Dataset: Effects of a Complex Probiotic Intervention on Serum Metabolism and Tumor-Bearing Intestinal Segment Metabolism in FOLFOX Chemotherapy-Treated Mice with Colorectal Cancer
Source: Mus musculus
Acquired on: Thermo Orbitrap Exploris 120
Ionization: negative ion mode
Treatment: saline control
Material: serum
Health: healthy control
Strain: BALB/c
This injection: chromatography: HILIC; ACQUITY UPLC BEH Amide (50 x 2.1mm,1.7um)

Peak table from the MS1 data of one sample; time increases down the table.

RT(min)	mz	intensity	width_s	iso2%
2.18	626.344	3.1e4	4	-
2.18	219.844	2.8e4	8	-
2.18	126.056	2.8e4	14	-
2.18	91.031	2.7e4	4	-
2.18	302.039	2.4e4	19	-
2.19	570.340	2.0e6	4	6
2.19	189.040	9.6e5	3	-
2.19	816.573	2.4e5	14	-
2.19	573.314	1.8e5	4	-
2.19	245.083	1.5e5	3	-
2.19	546.295	1.4e5	3	-
2.19	230.996	1.0e5	6	-
2.19	596.355	1.0e5	4	-
2.19	243.898	9.1e4	13	-
2.19	642.090	7.3e4	45	-
2.19	240.035	6.9e4	23	-
2.19	237.185	5.7e4	6	-
2.19	868.606	5.2e4	7	-
2.19	842.587	5.2e4	4	-
2.19	195.932	4.4e4	4	-
2.19	548.293	4.2e4	3	-
2.19	307.190	3.4e4	4	-
2.20	255.159	1.0e6	4	-
2.20	496.303	8.1e5	3	-
2.20	231.067	1.1e5	6	-
2.20	133.050	8.8e4	4	-
2.20	595.343	5.4e4	5	-
2.20	135.894	5.0e4	11	-
2.20	206.020	3.2e4	16	-
2.20	224.803	3.1e4	10	-
2.21	246.991	1.0e6	3	-
2.21	257.175	3.8e5	4	-
2.21	556.324	2.5e5	4	-
2.21	277.111	2.3e5	4	-
2.21	415.196	1.8e5	3	-
2.21	100.022	1.3e5	4	-
2.21	144.012	1.1e5	4	-
2.21	302.054	9.3e4	4	-
2.21	222.951	3.9e4	26	-
2.23	173.026	6.4e4	11	-
2.23	165.076	6.2e4	3	-
2.23	192.856	5.7e4	12	-
2.23	157.011	4.6e4	5	-
2.23	289.036	3.2e4	6	-
2.23	118.041	2.8e4	8	-
2.23	485.068	2.4e4	24	-
2.24	263.113	1.4e6	3	-
2.24	117.055	1.1e5	4	-
2.24	271.191	1.0e5	10	-
2.24	564.329	6.1e4	4	-
2.24	248.132	4.1e4	6	-
2.24	232.997	3.8e4	5	-
2.24	604.287	3.4e4	9	-
2.24	119.976	2.7e4	14	-
2.24	315.162	2.6e4	4	-
2.25	215.072	1.5e6	3	-
2.25	73.029	7.3e5	3	-
2.25	214.076	3.7e5	3	-
2.25	112.985	3.2e5	17	-
2.25	468.272	1.6e5	3	-
2.25	540.329	1.5e5	5	-
2.25	284.124	1.3e5	3	-
2.25	188.971	8.7e4	3	-
2.25	802.557	4.8e4	4	-
2.25	207.050	4.1e4	5	-
2.25	214.832	2.3e4	21	-
2.25	327.217	2.1e4	4	-
2.26	242.077	6.3e5	4	-
2.26	202.987	1.8e5	6	-
2.26	127.001	1.7e5	7	-
2.26	253.144	1.6e5	7	-
2.26	188.092	1.4e5	3	-
2.26	344.013	1.1e5	4	-
2.26	299.076	9.5e4	2	-
2.26	568.360	8.7e4	6	-
2.26	158.118	8.4e4	4	-
2.26	183.041	6.4e4	4	-
2.26	189.113	6.0e4	4	-
2.26	187.009	4.7e4	6	-
2.26	142.975	4.6e4	7	-
2.26	584.389	3.7e4	3	-
2.26	316.994	3.7e4	3	-
2.26	285.170	3.5e4	3	-
2.26	278.054	3.5e4	4	-
2.26	171.946	3.4e4	4	-
2.26	830.589	3.2e4	4	-
2.26	115.076	2.8e4	11	-
2.26	130.014	2.1e4	19	-
2.26	158.020	2.0e4	5	-
2.27	306.057	1.2e6	4	-
2.27	328.039	5.4e5	4	-
2.27	209.948	5.3e5	16	-
2.27	269.066	2.5e5	3	-
2.27	153.030	1.1e5	4	-
2.27	301.020	1.0e5	4	-
2.27	170.833	4.7e4	14	-
2.27	265.043	3.8e4	3	-
2.27	225.185	3.7e4	20	-
2.27	302.098	3.7e4	4	-
2.29	249.185	1.7e5	5	-
2.29	697.355	4.9e4	3	-
2.29	399.165	2.2e4	7	-
2.30	393.264	1.0e5	4	-
2.30	871.687	8.4e4	3	-
2.30	567.316	5.6e4	3	-
2.30	346.140	3.7e4	5	-
2.30	217.877	3.6e4	22	-
2.30	418.324	2.7e4	22	-
2.31	556.360	2.0e5	3	-
2.31	857.672	5.0e4	4	-
2.31	224.004	3.0e4	26	-
2.31	248.059	2.6e4	3	-
2.32	843.657	2.0e5	3	-
2.32	307.154	1.8e5	5	-
2.32	263.164	9.7e4	5	-
2.32	186.088	5.5e4	12	-
2.32	309.170	4.1e4	10	-
2.32	220.065	3.9e4	3	-
2.32	265.180	2.9e4	3	-
2.32	159.029	2.6e4	11	-
2.32	302.117	2.2e4	3	-
2.32	162.023	2.0e4	4	-
2.34	145.014	1.4e5	10	-
2.34	216.981	1.2e5	5	-
2.34	353.930	5.2e4	3	-
2.34	274.104	4.0e4	15	-
2.34	267.090	2.4e4	20	-
2.34	308.088	2.4e4	10	-
2.34	265.074	2.4e4	21	-
2.35	230.996	1.0e6	4	5
2.35	211.108	1.5e5	23	-
2.35	357.135	6.6e4	5	-
2.35	829.642	5.8e4	3	-
2.35	252.978	5.6e4	3	-
2.35	268.952	4.5e4	3	-
2.35	410.200	4.3e4	4	-
2.35	276.077	3.9e4	8	-
2.35	241.144	2.9e4	6	-
2.35	194.045	2.9e4	5	-
2.36	277.073	1.8e5	8	-
2.36	815.626	1.0e5	2	-
2.36	267.159	7.2e4	5	-
2.36	345.137	6.2e4	5	-
2.36	617.272	4.7e4	4	-
2.36	227.103	3.2e4	3	-
2.36	555.152	3.0e4	4	-
2.38	141.016	1.4e6	6	-
2.38	269.175	4.5e5	5	-
2.38	686.329	1.4e5	3	-
2.38	283.256	7.4e4	8	-
2.38	223.170	5.4e4	6	-
2.38	186.077	3.3e4	7	-
2.38	423.274	3.0e4	3	-
2.38	105.989	2.0e4	12	-
2.39	662.329	1.9e5	4	-
2.39	642.361	1.0e5	3	-
2.39	325.201	2.2e4	10	-
2.40	257.175	2.7e5	5	-
2.40	364.212	5.8e4	3	-
2.40	640.345	5.3e4	2	-
2.41	283.077	1.1e6	5	2
2.41	188.082	8.2e5	4	-
2.41	109.040	2.9e5	20	-
2.41	256.059	2.7e5	7	32
2.41	638.330	1.7e5	3	-
2.41	251.078	1.2e5	4	-
2.41	295.154	5.1e4	5	-
2.41	220.082	3.1e4	8	-
2.41	101.061	2.4e4	7	-
2.41	223.020	2.3e4	19	-
2.42	386.200	1.0e5	4	-
2.42	614.330	8.8e4	3	-
2.42	175.097	2.9e4	4	-
2.42	172.064	2.1e4	3	-
2.44	242.051	3.8e5	9	-
2.44	285.093	1.7e5	4	-
2.44	525.033	1.0e5	3	-
2.44	309.170	1.0e5	4	-
2.44	265.180	4.8e4	3	-
2.44	273.091	4.6e4	3	-
2.44	262.013	4.0e4	4	-
2.44	222.098	3.9e4	3	-
2.44	144.103	3.3e4	4	-
2.44	315.071	3.2e4	4	-
2.45	215.032	4.3e5	9	37
2.45	643.288	2.8e5	3	-
2.45	666.289	1.4e5	2	-
2.45	261.087	6.6e4	3	-
2.45	236.078	5.9e4	4	-
2.45	258.074	5.9e4	4	-
2.45	299.074	2.5e4	4	-
2.45	262.092	2.2e4	5	-
2.46	253.092	6.7e5	4	-
2.46	130.051	4.8e5	4	-
2.46	193.071	4.0e5	4	-
2.46	384.184	2.0e5	3	-
2.46	229.048	1.1e5	3	-
2.46	136.863	7.7e4	24	-
2.46	336.072	5.8e4	3	-
2.46	117.055	5.3e4	4	-
2.46	291.088	4.9e4	3	-
2.46	206.049	3.9e4	3	-
2.46	249.149	3.5e4	3	-
2.46	231.045	3.1e4	3	-
2.46	249.097	3.1e4	5	-
2.46	536.111	2.0e4	6	-
2.47	599.319	2.2e5	3	-
2.47	223.170	5.4e4	3	-
2.47	195.810	5.1e4	4	-
2.47	255.821	4.7e4	3	-
2.47	270.108	3.6e4	4	-
2.47	188.092	3.6e4	5	-
2.47	167.931	2.0e4	15	-
2.47	251.095	2.0e4	9	-
2.47	539.240	2.0e4	3	-
2.49	429.082	1.4e5	2	-
2.49	642.290	1.0e5	4	-
2.49	261.007	6.6e4	5	-
2.49	515.240	3.9e4	4	-
2.50	595.288	9.0e5	3	-
2.50	491.336	4.9e4	7	-
2.51	568.266	3.6e4	9	-
2.52	643.287	1.3e6	3	12
2.52	359.150	1.2e5	4	-
2.52	382.168	8.7e4	3	-
2.52	544.266	7.2e4	4	-
2.52	75.008	5.6e4	3	-
2.52	237.097	5.1e4	4	-
2.52	489.971	4.4e4	3	-
2.52	299.185	3.4e4	4	-
2.52	164.035	2.0e4	10	-
2.54	103.035	1.6e6	4	-
2.54	98.024	1.3e6	3	-
2.54	701.290	6.0e5	3	-
2.54	109.040	5.7e5	15	-
2.54	327.217	5.2e5	4	-
2.54	341.083	5.0e5	11	-
2.54	704.264	4.6e5	3	-
2.54	106.041	2.8e5	10	-
2.54	165.005	2.6e5	4	-
2.54	139.026	2.5e5	3	-
2.54	267.993	1.8e5	5	-
2.54	140.010	1.7e5	4	-
2.54	229.065	1.3e5	8	-
2.54	212.023	1.3e5	4	-
2.54	194.905	1.3e5	4	-
2.54	96.020	1.2e5	3	-
2.54	184.012	1.2e5	3	-
2.54	95.025	1.0e5	10	-
2.54	253.144	9.6e4	4	-
2.54	160.040	7.1e4	6	-
2.54	389.020	6.9e4	3	-
2.54	390.212	6.7e4	4	-
2.54	300.951	6.7e4	4	-
2.54	97.004	6.6e4	3	-
2.54	356.170	6.1e4	7	-
2.54	404.994	5.3e4	3	-
2.54	706.274	4.6e4	3	-
2.54	283.966	4.1e4	4	-
2.54	316.061	4.0e4	13	-
2.54	189.040	3.4e4	3	-
2.54	235.953	3.3e4	10	-
2.54	158.939	3.2e4	21	-
2.54	82.954	3.2e4	5	-
2.54	220.031	3.1e4	4	-
2.54	329.233	2.8e4	3	-
2.54	352.970	2.8e4	4	-
2.54	283.284	2.6e4	30	-
2.54	401.181	2.6e4	6	-
2.54	135.971	2.5e4	8	-
2.54	368.944	2.5e4	4	-
2.54	161.913	2.4e4	5	-
2.54	188.035	2.3e4	20	-
2.54	92.034	2.3e4	4	-
2.55	358.168	5.9e5	3	-
2.55	75.008	3.5e5	8	-
2.55	125.900	1.4e5	44	-
2.55	204.030	9.3e4	6	-
2.55	326.091	6.8e4	9	-
2.55	200.042	6.0e4	7	-
2.55	158.020	5.0e4	5	-
2.55	157.036	4.8e4	6	-
2.55	126.905	4.0e4	5	-
2.55	297.170	3.9e4	4	-
2.55	172.957	3.5e4	32	-
2.55	264.021	2.9e4	4	-
2.55	258.046	2.9e4	7	-
2.55	203.989	2.6e4	22	-
2.55	211.133	2.5e4	6	-
2.55	277.103	2.5e4	6	-
2.55	103.956	2.4e4	4	-
2.55	115.014	2.4e4	4	-
2.55	157.025	2.4e4	9	-
2.55	212.834	2.3e4	13	-
2.55	156.005	2.2e4	21	-
2.55	195.905	2.1e4	6	-
2.55	111.000	2.1e4	5	-
2.56	215.082	2.6e5	5	-
2.56	173.026	2.6e5	4	-
2.56	159.010	1.2e5	4	-
2.56	617.272	9.1e4	4	-
2.56	172.029	5.9e4	4	-
2.56	240.046	2.2e4	18	-
2.56	236.991	2.2e4	13	-
2.58	325.088	6.4e5	8	-
2.58	571.287	5.8e5	3	-
2.58	330.031	8.8e4	6	-
2.58	351.131	8.4e4	3	-
2.58	243.159	7.9e4	6	-
2.58	254.014	7.3e4	22	-
2.58	404.062	4.9e4	4	-
2.58	352.212	3.3e4	29	-
2.58	260.088	3.0e4	6	-
2.58	292.060	2.4e4	4	-
2.60	249.048	2.4e5	5	-
2.60	246.074	2.3e5	5	-
2.60	322.060	1.8e5	4	-
2.60	314.064	1.2e5	12	-
2.60	299.081	1.2e5	3	-
2.60	425.122	8.9e4	5	-
2.60	262.048	8.0e4	3	-
2.60	148.970	4.7e4	31	-
2.60	87.045	4.5e4	5	-
2.60	265.022	3.8e4	3	-
2.60	159.056	3.7e4	13	-
2.61	160.061	9.2e5	3	-
2.61	256.058	3.6e5	3	34
2.61	356.152	3.1e5	3	-
2.61	298.069	1.3e5	5	-
2.61	286.002	6.5e4	3	-
2.61	327.191	6.5e4	3	-
2.61	216.086	6.4e4	6	-
2.61	260.077	3.1e4	11	-
2.61	217.052	2.4e4	6	-
2.62	222.134	1.8e6	4	-
2.62	103.035	1.6e6	8	-
2.62	98.024	1.3e6	8	-
2.62	283.077	1.3e6	4	28
2.62	119.035	9.2e5	3	-
2.62	103.040	7.1e5	3	-
2.62	228.083	5.5e5	3	-
2.62	369.177	5.3e5	3	-
2.62	366.202	4.5e5	3	-
2.62	288.059	3.9e5	3	-
2.62	510.271	2.4e5	2	-
2.62	102.038	2.2e5	11	-
2.62	214.108	2.0e5	10	-
2.62	429.152	1.7e5	2	-
2.62	293.207	1.6e5	3	-
2.62	232.064	1.5e5	8	-
2.62	304.033	1.4e5	4	-
2.62	301.058	1.4e5	4	-
2.62	342.158	1.3e5	2	-
2.62	197.092	1.2e5	10	-
2.62	445.127	1.2e5	2	-
2.62	261.040	1.1e5	3	-
2.62	330.166	1.0e5	3	-
2.62	398.122	9.4e4	6	-
2.62	175.097	8.1e4	3	-
2.62	156.066	7.7e4	3	-
2.62	229.007	7.1e4	10	-
2.62	323.040	6.9e4	4	-
2.62	204.079	6.5e4	3	-
2.62	85.029	6.2e4	5	-
2.62	188.092	5.6e4	3	-
2.62	340.124	4.9e4	3	-
2.62	132.099	4.3e4	3	-
2.62	102.031	4.2e4	10	-
2.62	116.050	3.7e4	3	-
2.62	235.121	3.7e4	10	-
2.62	204.012	3.7e4	3	-
2.62	205.028	3.6e4	7	-
2.62	165.068	3.4e4	5	-
2.62	412.182	3.2e4	5	-
2.62	159.029	3.0e4	12	-
2.62	138.987	2.6e4	14	-
2.62	125.035	2.2e4	13	-
2.62	207.004	2.2e4	25	-
2.63	152.995	1.4e6	3	-
2.63	158.082	7.1e5	3	-
2.63	307.083	3.7e5	5	-
2.63	383.145	2.8e5	3	-
2.63	288.075	2.7e5	5	-
2.63	212.090	2.7e5	3	-
2.63	310.150	1.8e5	4	-
2.63	319.090	1.3e5	3	-
2.63	228.063	1.1e5	5	-
2.63	460.184	1.1e5	3	-
2.63	241.038	1.1e5	5	-
2.63	174.076	1.0e5	4	-
2.63	385.161	9.5e4	4	-
2.63	361.071	8.9e4	5	-
2.63	291.094	8.6e4	4	-
2.63	131.084	7.0e4	3	-
2.63	306.086	6.6e4	5	-
2.63	379.067	6.5e4	3	-
2.63	359.149	6.4e4	4	-
2.63	263.057	6.3e4	5	-
2.63	215.064	3.7e4	6	-
2.63	306.048	3.6e4	6	-
